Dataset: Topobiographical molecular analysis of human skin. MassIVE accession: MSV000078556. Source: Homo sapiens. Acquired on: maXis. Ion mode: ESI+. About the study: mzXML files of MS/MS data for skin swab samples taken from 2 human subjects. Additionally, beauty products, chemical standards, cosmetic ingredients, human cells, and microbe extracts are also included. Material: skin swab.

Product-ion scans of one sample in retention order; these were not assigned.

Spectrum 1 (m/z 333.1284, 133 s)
#mass,I
105.0328,38
123.0467,12
130.0675,8
133.0258,7
137.0597,28
138.0287,6
138.0651,7
149.0583,100
150.0605,16
151.0375,8
160.0748,6
167.0697,50
168.0734,6
179.0625,7
201.0935,7
295.1266,7
312.0153,7
313.1542,6

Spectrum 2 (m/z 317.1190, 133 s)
#mass,I
105.0334,31
149.0588,100
150.0656,11
167.0666,12
171.1101,7
173.1211,8
194.0572,19
197.0780,8
198.0797,9
209.0824,20
219.1007,12
223.0813,9
228.1078,8
251.0901,9
261.1080,9
263.0882,9
279.1292,8
281.1368,9

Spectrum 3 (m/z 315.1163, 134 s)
#mass,I
105.0335,30
106.0363,9
133.0616,5
149.0587,100
150.0636,12
167.0694,6
175.1043,5
179.0356,5
182.0507,5
194.0522,12
197.0797,12
203.0604,4
209.0787,16
223.0544,4
226.0734,4
263.0872,10
263.1326,5
281.0999,5

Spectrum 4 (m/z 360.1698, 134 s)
#mass,I
103.0528,4
105.0335,40
122.0328,4
163.0750,100
164.0772,28
165.0633,6
165.0840,5
167.0701,12
193.0143,7
197.0597,5
201.1244,4
201.1470,4
261.0598,5
269.0107,4
273.1068,4
313.1471,4
317.0979,4
319.1743,5

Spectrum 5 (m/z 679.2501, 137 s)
#mass,I
119.0447,4
151.0375,4
162.1011,5
240.9831,4
245.0524,4
271.0966,4
273.1168,4
307.0624,4
315.1382,5
337.1053,55
338.1092,11
365.1347,100
366.1373,42
367.1422,6
437.0323,4
541.1464,4
560.7031,4
579.8167,5

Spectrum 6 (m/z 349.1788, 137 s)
#mass,I
97.1007,5
105.0300,9
172.1259,5
175.0413,6
181.0872,11
183.0955,5
185.0818,21
213.0770,6
233.0649,6
239.1287,5
254.1389,5
259.0753,5
265.1083,5
277.1268,5
312.1383,6
339.0564,7
347.1530,6
349.1830,100

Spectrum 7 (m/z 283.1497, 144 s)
#mass,I
95.0855,10
103.0730,9
105.0687,10
145.1224,9
147.0424,9
150.0957,16
167.1465,9
171.9824,10
201.1018,9
203.1057,9
209.1081,9
222.0588,11
223.0108,9
241.0231,9
249.1519,9
257.2320,11
281.1300,41
283.1499,100

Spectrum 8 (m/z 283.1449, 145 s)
#mass,I
105.0319,31
116.1043,23
117.0144,20
121.0662,36
122.0350,21
135.1153,35
139.0747,22
163.0719,25
177.1651,23
179.1793,23
181.1567,35
196.0702,23
203.0888,29
225.0284,26
225.0761,21
265.1392,40
275.0785,21
281.1336,100

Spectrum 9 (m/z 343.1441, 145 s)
#mass,I
105.0330,45
106.0345,8
107.0478,6
163.0753,100
164.0778,15
167.0874,5
210.1156,6
213.1611,6
225.0075,6
230.0908,5
231.1324,5
243.0739,6
247.1295,5
262.0984,6
283.1328,5
310.1078,5
311.1274,5
327.0831,5

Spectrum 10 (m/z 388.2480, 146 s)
#mass,I
91.0523,8
133.0862,28
165.0838,8
167.0669,11
167.1080,7
174.0641,8
177.1110,20
178.1126,13
198.0903,9
204.0732,7
221.1354,8
285.1000,8
309.0794,8
371.2293,100
371.2744,8
372.2267,20
386.1892,9
388.2525,10

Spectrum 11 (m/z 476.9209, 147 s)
#mass,I
143.1178,17
171.1109,42
186.1192,21
245.0782,20
263.0849,17
263.1263,20
267.1564,18
283.1429,17
293.1353,17
315.1215,17
329.1593,18
337.1047,31
338.0997,13
372.1867,13
419.2115,20
453.2298,13
475.1583,14
476.9279,100

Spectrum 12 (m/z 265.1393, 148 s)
#mass,I
105.0687,15
111.0437,22
115.0540,21
133.0616,16
153.0919,15
155.0624,12
161.0934,16
173.0583,16
175.0823,13
179.0702,13
187.1117,20
193.0837,25
201.1283,12
207.1009,33
247.1420,14
249.1087,52
249.1404,23
265.1405,100

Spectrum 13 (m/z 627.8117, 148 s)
#mass,I
107.0486,11
183.1100,12
228.1378,11
283.1076,14
283.1496,32
287.0773,12
327.1443,11
342.2083,11
365.1303,18
381.2159,11
390.2278,11
411.7077,15
412.6926,11
447.7454,11
458.1244,11
467.2375,13
595.2926,17
627.8191,100

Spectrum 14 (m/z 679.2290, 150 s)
#mass,I
105.0341,6
136.0713,6
143.1081,7
179.0010,6
337.1043,48
338.1060,16
351.1380,13
353.1439,7
365.1338,100
366.1377,29
367.1348,6
367.2035,6
416.1450,6
440.2133,6
467.1945,6
517.5856,7
521.1060,6
672.2948,6

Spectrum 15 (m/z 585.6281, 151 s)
#mass,I
99.0954,4
110.0697,4
129.1025,6
159.1090,4
186.1238,5
189.0867,4
199.0708,5
217.0814,4
253.0963,10
267.1510,4
338.1091,4
343.1886,4
365.1408,4
413.2472,5
458.2294,5
468.2307,4
579.9676,4
585.6349,100

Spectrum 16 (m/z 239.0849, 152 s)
#mass,I
103.0535,6
105.0330,8
123.0783,6
141.0535,6
147.0472,6
154.1219,6
159.1153,5
163.0726,9
165.0225,6
168.9454,5
176.9323,6
179.0968,5
193.1027,10
203.1200,5
207.1005,7
216.0281,10
223.1344,6
239.0878,100

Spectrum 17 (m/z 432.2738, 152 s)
#mass,I
120.0816,9
133.0872,21
177.1158,21
178.1110,10
181.0443,10
221.1371,10
233.1195,8
234.0706,8
309.1982,8
320.0772,8
327.1956,9
358.1191,8
390.9586,8
392.9936,8
415.2521,100
416.2482,8
419.9049,11
432.2773,20

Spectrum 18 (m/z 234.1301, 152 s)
#mass,I
76.8857,6
91.0541,7
96.0437,5
105.0728,6
111.0448,9
131.0465,6
155.0702,15
173.0788,32
174.0806,13
189.0929,6
194.9637,6
199.0926,15
201.0681,6
217.0256,6
217.1063,100
217.1374,6
218.1085,18
232.1279,6

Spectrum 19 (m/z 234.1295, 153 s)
#mass,I
97.1066,4
101.0625,3
111.0437,10
115.0591,4
152.9985,4
155.0679,11
156.0727,3
167.1466,3
173.0807,34
174.0818,12
199.0940,6
200.0967,7
201.0992,4
208.0172,4
217.1060,100
217.1431,4
218.1084,18
223.0852,4

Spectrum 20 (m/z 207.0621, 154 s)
#mass,I
91.0540,11
119.0487,26
123.8383,5
131.0853,5
137.0587,5
147.0435,42
148.0448,8
149.0233,8
149.0988,5
157.0393,13
159.1213,7
162.0319,6
164.0484,5
175.0387,100
176.0407,16
179.0709,8
192.0429,20
207.0645,95

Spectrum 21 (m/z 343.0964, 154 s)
#mass,I
105.0335,64
106.0362,7
109.0283,4
129.0672,5
163.0740,100
164.0793,24
165.0817,5
181.0472,38
184.0556,5
199.0603,6
207.0677,8
311.0329,5
323.1346,6
325.0897,14
328.0761,5
341.1557,7
341.1922,6
343.1002,6

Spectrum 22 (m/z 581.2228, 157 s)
#mass,I
219.0332,7
225.1240,7
239.0875,8
267.1210,8
267.1550,15
283.1732,7
323.1866,7
337.1039,21
338.1140,10
351.1258,8
359.1397,7
365.1337,100
366.1361,40
417.1497,10
420.1761,7
493.2019,7
519.2019,7
579.1970,11

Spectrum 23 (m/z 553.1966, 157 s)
#mass,I
123.0431,9
134.0980,6
151.0413,6
181.0494,19
237.1107,6
237.2295,6
239.0926,11
267.1589,8
309.1357,8
337.1024,100
338.1066,16
339.1157,6
355.1158,8
365.1354,7
455.7108,6
504.5341,7
508.7316,6
541.6509,7

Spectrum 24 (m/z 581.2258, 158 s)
#mass,I
104.0705,6
167.0680,15
175.0386,7
201.0033,7
213.0974,7
239.0909,12
267.1538,17
283.1451,9
286.1147,9
337.1051,28
338.1038,12
343.1432,8
354.1460,7
365.1343,100
366.1397,28
417.1439,16
484.2094,7
579.2153,7

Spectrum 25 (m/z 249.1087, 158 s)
#mass,I
128.0629,10
137.0633,9
141.0693,17
141.0913,10
144.0524,11
157.1229,8
171.0451,9
171.0775,15
175.0765,14
179.0410,9
193.0903,9
204.0789,10
222.1211,9
233.0760,13
243.0584,8
247.0412,8
247.0885,8
249.1121,100

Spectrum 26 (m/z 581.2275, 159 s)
#mass,I
181.0497,10
183.9854,6
187.0683,7
240.0908,6
248.0618,6
265.1425,8
267.1544,40
280.0735,8
329.1034,6
337.1044,18
365.1349,100
366.1368,13
367.1387,6
391.1144,9
417.1511,18
418.1506,7
428.7386,6
579.2032,14

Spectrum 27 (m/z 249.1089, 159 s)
#mass,I
107.0836,7
109.0989,8
115.0532,13
128.0609,7
129.0680,10
141.0685,8
171.0442,8
173.0619,7
187.0693,14
188.0762,7
194.0904,6
207.0666,9
211.0946,8
219.1017,8
231.1031,13
232.1082,6
247.0857,8
249.1114,100

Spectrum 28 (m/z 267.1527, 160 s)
#mass,I
115.0531,6
129.0701,9
131.0840,7
140.0612,7
141.0690,13
143.0477,8
145.0651,10
158.0689,6
187.0752,15
204.0748,6
207.0649,12
207.0981,11
221.1146,7
249.1113,100
249.1485,6
250.1138,17
265.1386,25
267.1556,68

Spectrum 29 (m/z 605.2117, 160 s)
#mass,I
152.0851,8
171.1154,9
175.1123,8
193.0835,8
239.0585,9
249.1090,13
265.1345,8
275.0424,8
291.1167,17
337.1037,15
365.1341,29
496.1859,9
497.7157,8
514.2621,8
515.1507,9
573.7957,8
602.2054,8
605.2184,100

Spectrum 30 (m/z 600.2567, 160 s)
#mass,I
103.0508,7
129.0682,6
159.0788,8
161.0923,8
170.0700,5
173.0976,5
181.0515,7
189.0917,7
249.1114,100
250.1181,18
251.1261,14
267.1230,53
268.1280,21
283.1458,11
337.1033,6
365.1367,5
519.2969,5
543.5681,5

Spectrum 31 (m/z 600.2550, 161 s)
#mass,I
140.0518,8
159.0777,11
173.1002,8
181.0455,9
183.1047,7
187.0752,14
204.0798,11
249.1120,100
250.1147,10
251.1218,18
267.1210,37
268.1261,10
277.0903,7
279.1088,7
283.1490,18
298.1433,7
365.0526,8
365.1290,13

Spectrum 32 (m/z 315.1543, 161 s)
#mass,I
105.0330,11
106.0381,8
129.0695,8
149.0596,100
150.0602,12
151.0457,5
155.1033,7
177.0884,7
181.0508,6
207.0920,8
209.1139,9
211.0736,21
225.0881,10
253.1352,5
279.1353,34
280.1414,9
297.1461,9
313.1556,9

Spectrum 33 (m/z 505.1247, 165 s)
#mass,I
121.0640,15
133.0842,13
137.0936,14
141.0582,11
177.1136,13
191.0719,10
221.1190,18
239.0702,10
255.0937,14
263.0714,11
265.1071,14
267.1591,13
293.1421,13
297.1074,10
387.0608,10
396.1457,11
503.2984,14
505.1280,100

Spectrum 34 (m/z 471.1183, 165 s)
#mass,I
79.9152,7
93.0494,7
151.0404,12
190.0785,6
207.0632,21
208.0714,8
223.0258,10
226.0376,7
247.0572,100
248.0599,28
251.0297,6
265.0671,18
267.1634,12
358.0854,9
451.1707,9
452.1609,7
455.1887,7
469.2481,7

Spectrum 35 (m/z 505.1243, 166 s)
#mass,I
130.0380,8
132.1139,7
137.0610,11
141.0913,7
176.0483,7
193.0503,7
207.0631,7
240.9738,7
261.1177,7
267.1519,13
277.1764,9
280.1178,10
282.0861,7
283.0977,8
290.0934,8
299.0915,7
376.1825,7
505.1292,100

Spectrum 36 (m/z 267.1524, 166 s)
#mass,I
109.0622,16
131.0807,16
145.0995,30
149.0988,26
175.0386,19
187.0758,17
207.0654,73
208.0647,20
209.0708,17
215.1055,18
219.1003,19
231.1024,17
247.1296,26
249.1100,49
249.1413,27
250.1163,27
265.1068,39
265.1408,100

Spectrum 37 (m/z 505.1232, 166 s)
#mass,I
107.0486,11
115.0484,10
122.0351,9
125.0314,9
137.0564,13
152.0385,8
175.0360,9
259.1201,10
265.1352,14
267.1591,20
282.0968,9
283.1496,12
303.1106,9
349.0722,10
384.1407,9
391.1277,10
423.2892,13
505.1305,100

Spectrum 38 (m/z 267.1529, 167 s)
#mass,I
99.0816,3
105.0682,4
109.1023,2
112.0740,3
131.0421,2
140.0471,2
149.0938,2
153.0933,2
187.1079,3
203.1371,3
215.0143,3
231.1405,4
249.1122,15
249.1468,5
250.1168,4
265.1060,4
265.1392,18
267.1558,100

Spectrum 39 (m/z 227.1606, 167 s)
#mass,I
95.0847,10
105.0371,11
109.0645,17
109.1008,13
116.0294,9
123.0779,11
127.0728,11
140.9982,9
149.1299,13
169.1245,18
173.1349,15
175.0387,76
191.1419,19
192.0391,12
207.0652,100
208.0672,21
209.1518,21
225.1478,11

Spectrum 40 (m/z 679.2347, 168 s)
#mass,I
121.1013,5
123.0409,5
131.0489,5
181.0532,5
216.0826,5
222.1212,5
223.0852,6
228.1709,6
256.1237,5
334.0960,5
337.1039,41
338.1093,22
342.7935,5
365.1343,100
366.1402,23
440.1385,5
458.0991,5
675.3710,6

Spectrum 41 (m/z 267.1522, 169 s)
#mass,I
105.0729,4
128.9815,4
143.0488,4
147.0461,4
156.9785,4
171.0842,4
179.9440,4
181.0471,6
189.0553,4
190.0621,4
212.0482,4
222.0294,4
238.0632,4
249.1110,20
249.1436,4
265.0985,5
265.1397,11
267.1558,100

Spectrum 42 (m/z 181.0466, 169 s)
#mass,I
95.0112,5
107.0696,35
108.0172,11
108.0757,6
123.0071,9
123.0453,6
145.1274,6
151.0742,6
153.0546,12
155.9762,6
160.0674,6
161.0966,10
163.1309,32
164.1344,8
171.0593,12
173.9043,6
179.0038,6
181.0489,100

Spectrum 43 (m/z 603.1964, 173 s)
#mass,I
99.0539,49
145.0603,49
167.0721,72
181.0484,85
197.0849,79
201.1245,49
227.1749,79
267.1554,64
285.1202,60
331.1203,68
332.1236,60
365.1319,100
432.1624,49
456.7893,53
475.1773,49
483.0377,51
600.6840,68
601.3032,72

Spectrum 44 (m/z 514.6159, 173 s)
#mass,I
129.1020,11
132.1025,12
137.0570,12
143.1167,19
151.0363,10
171.1144,12
177.0542,13
181.0488,11
186.1232,12
199.0642,15
211.0945,12
247.1240,17
267.1557,100
268.1600,32
271.0958,23
272.1005,19
301.1064,10
514.6215,76

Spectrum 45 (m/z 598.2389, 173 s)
#mass,I
167.0700,23
173.0598,14
180.0849,21
187.0709,12
205.0867,18
206.0844,15
217.0852,15
235.0959,29
262.0953,13
263.0876,13
265.1061,100
266.1062,25
267.1957,14
281.0993,13
401.1577,39
402.1612,17
418.1604,14
585.3112,12

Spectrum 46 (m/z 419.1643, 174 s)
#mass,I
117.0693,19
128.0612,17
145.0637,19
156.0551,25
167.0704,35
173.0588,38
190.0617,41
203.0699,25
205.0854,100
217.0849,57
219.1022,16
235.0963,66
265.1047,25
330.1081,25
331.1106,24
371.1446,15
383.1458,50
401.1631,44

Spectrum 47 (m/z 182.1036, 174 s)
#mass,I
107.0698,12
129.0220,3
142.9869,2
162.9996,3
163.1322,100
164.1362,10
165.0225,2
179.0676,2
180.0719,5
182.1061,20

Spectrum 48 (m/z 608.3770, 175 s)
#mass,I
247.0989,6
267.1565,100
268.1614,22
269.1566,8
365.1364,29
366.1408,15
482.7711,7
486.1230,6
517.2916,7
544.0575,6
547.7244,7
569.2611,7
591.3506,21
592.3612,8
605.2175,7
605.6614,6
605.9902,17
608.3838,19

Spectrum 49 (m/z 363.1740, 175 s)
#mass,I
94.0428,14
103.0518,22
121.0655,12
133.0664,15
137.0584,99
138.0621,13
141.0701,13
149.0614,11
163.0732,100
187.0380,9
189.0893,12
190.0664,9
203.1051,17
210.0732,10
232.0523,9
291.0999,9
295.1334,21
327.1582,12

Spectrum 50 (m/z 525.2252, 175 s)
#mass,I
137.0595,100
138.0636,25
163.0758,33
177.0920,11
181.0482,16
189.0910,12
203.1059,12
217.0882,11
267.1576,16
283.1163,13
295.1302,34
296.1334,11
327.1581,83
328.1632,18
344.1540,14
345.1660,21
365.1339,96
366.1375,18

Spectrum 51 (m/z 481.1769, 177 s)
#mass,I
137.0588,100
138.0622,18
161.0598,12
182.0689,17
193.0613,11
205.0599,11
222.0670,18
237.0904,11
267.1580,38
268.1591,20
285.1103,42
297.1103,64
309.1033,11
313.0942,14
401.1392,11
421.1591,43
422.1639,16
434.1633,21

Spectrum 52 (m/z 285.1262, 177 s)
#mass,I
95.0861,7
111.1183,7
123.0430,6
133.1055,6
135.0812,7
139.1099,6
171.1023,6
181.1513,7
205.1199,6
219.1355,6
223.1271,9
225.0940,6
249.1576,8
251.1255,8
251.1998,6
271.1423,8
283.1173,12
285.1285,100

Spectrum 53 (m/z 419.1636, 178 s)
#mass,I
115.0540,14
145.0635,21
156.0555,29
167.0692,24
173.0579,27
203.0656,15
205.0854,100
206.0883,17
207.1062,10
217.0851,21
218.0881,11
235.0954,24
236.0976,10
247.0942,19
265.1049,31
330.1080,33
383.1454,26
401.1599,13

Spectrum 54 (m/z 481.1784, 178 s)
#mass,I
122.0364,10
137.0591,100
138.0612,9
139.1122,9
181.1032,17
181.1647,8
194.0706,20
209.0535,11
251.0766,10
259.0962,14
267.1588,15
285.1089,11
297.1105,17
315.1179,9
421.1590,26
422.1738,13
433.1646,16
479.2251,13

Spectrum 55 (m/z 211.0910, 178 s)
#mass,I
103.0537,9
105.0342,12
121.0668,14
145.0277,11
146.0360,9
147.0421,9
148.0488,12
149.0594,32
159.0412,12
163.0775,8
166.0608,8
177.0538,62
178.0593,17
181.0872,14
191.0701,38
194.0521,11
209.0808,100
211.0921,30

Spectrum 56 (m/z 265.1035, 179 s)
#mass,I
95.0468,12
115.0525,27
127.0545,13
140.8623,12
145.0627,31
173.0593,82
188.0837,12
189.1230,17
190.0628,34
191.0685,16
203.0689,34
205.0847,100
207.1034,17
209.1140,22
217.0852,31
235.0929,12
249.1110,12
249.1448,20

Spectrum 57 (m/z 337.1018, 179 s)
#mass,I
91.0522,3
123.0408,3
137.0610,3
144.0730,3
148.1196,3
177.0063,3
188.1018,4
208.1060,3
223.0495,4
245.1384,6
247.0701,3
253.0560,5
270.1121,3
275.2533,3
277.1399,4
301.1580,6
335.1806,15
337.1030,100

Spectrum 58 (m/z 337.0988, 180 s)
#mass,I
96.0807,31
117.0681,27
128.0393,33
151.0374,27
159.0777,27
204.0732,30
213.0819,27
238.0201,34
241.1238,31
243.0305,28
245.1480,30
255.9900,31
287.1245,28
301.1737,29
319.0607,34
329.1395,29
335.1442,69
335.1799,100

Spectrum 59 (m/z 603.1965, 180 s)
#mass,I
137.0587,10
173.0611,8
185.0398,6
197.0809,12
205.0853,7
227.0612,7
235.0985,8
245.0709,12
265.1082,8
266.1013,5
289.1459,5
305.1434,6
331.1174,10
365.1304,9
415.1586,14
600.6870,5
601.1963,5
603.2043,100

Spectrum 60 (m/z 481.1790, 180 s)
#mass,I
123.0373,12
137.0586,100
138.0626,12
161.0581,11
167.0694,11
182.0730,12
210.0667,11
222.0677,11
285.1104,25
286.1141,9
297.1093,48
391.1512,11
401.1323,10
402.1458,10
421.1602,20
422.1640,11
433.1649,12
434.1705,12
